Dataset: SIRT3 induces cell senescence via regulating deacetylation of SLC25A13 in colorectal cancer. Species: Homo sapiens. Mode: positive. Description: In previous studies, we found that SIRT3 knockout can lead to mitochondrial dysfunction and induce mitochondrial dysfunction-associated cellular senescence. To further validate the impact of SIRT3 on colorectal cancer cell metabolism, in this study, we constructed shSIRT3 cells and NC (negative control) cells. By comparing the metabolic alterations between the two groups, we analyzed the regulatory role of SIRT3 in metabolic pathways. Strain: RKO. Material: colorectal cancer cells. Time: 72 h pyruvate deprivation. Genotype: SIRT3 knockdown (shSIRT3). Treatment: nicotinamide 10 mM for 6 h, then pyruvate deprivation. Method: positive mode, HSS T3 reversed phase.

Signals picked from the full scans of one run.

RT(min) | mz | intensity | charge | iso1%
4.52 | 640.030 | 2.6e5 | - | -
4.53 | 113.038 | 1.1e6 | 1 | 11
4.53 | 200.172 | 2.7e5 | - | -
4.55 | 86.060 | 2.7e6 | - | -
4.55 | 113.031 | 7.3e5 | - | -
4.56 | 112.996 | 2.7e5 | - | -
4.61 | 141.054 | 3.9e5 | - | -
4.61 | 103.095 | 3.1e5 | - | -
4.64 | 322.075 | 6.8e5 | - | -
4.64 | 660.996 | 3.5e5 | - | -
4.64 | 123.080 | 3.5e5 | - | -
4.65 | 322.105 | 3.0e6 | 1 | 13
4.65 | 338.100 | 2.6e6 | 1 | 14
4.65 | 191.971 | 3.6e5 | - | -
4.68 | 125.986 | 3.3e5 | - | -
4.70 | 140.070 | 7.1e5 | - | -
4.73 | 240.108 | 4.4e5 | - | -
4.73 | 265.251 | 3.2e5 | - | -
4.84 | 169.085 | 3.1e5 | - | -
4.87 | 167.069 | 6.7e5 | - | -
4.87 | 331.136 | 5.3e5 | - | -
4.87 | 174.075 | 3.9e5 | - | -
4.89 | 188.053 | 1.5e6 | - | -
4.89 | 353.117 | 3.1e5 | - | -
4.89 | 204.027 | 2.8e5 | - | -
4.92 | 102.055 | 3.5e6 | - | -
4.92 | 143.033 | 2.9e6 | - | -
4.92 | 167.056 | 2.7e5 | - | -
4.93 | 211.129 | 4.4e5 | - | -
4.96 | 118.086 | 3.4e6 | - | -
4.98 | 192.086 | 8.5e5 | - | -
5.01 | 437.131 | 6.5e5 | - | -
5.01 | 315.052 | 4.0e5 | - | -
5.02 | 164.056 | 4.5e5 | - | -
5.05 | 242.112 | 4.5e5 | - | -
5.08 | 320.089 | 2.4e6 | 1 | 11
5.08 | 126.066 | 1.4e6 | - | -
5.08 | 88.023 | 3.9e5 | - | -
5.13 | 258.053 | 3.6e5 | - | -
5.17 | 153.955 | 1.9e6 | - | -
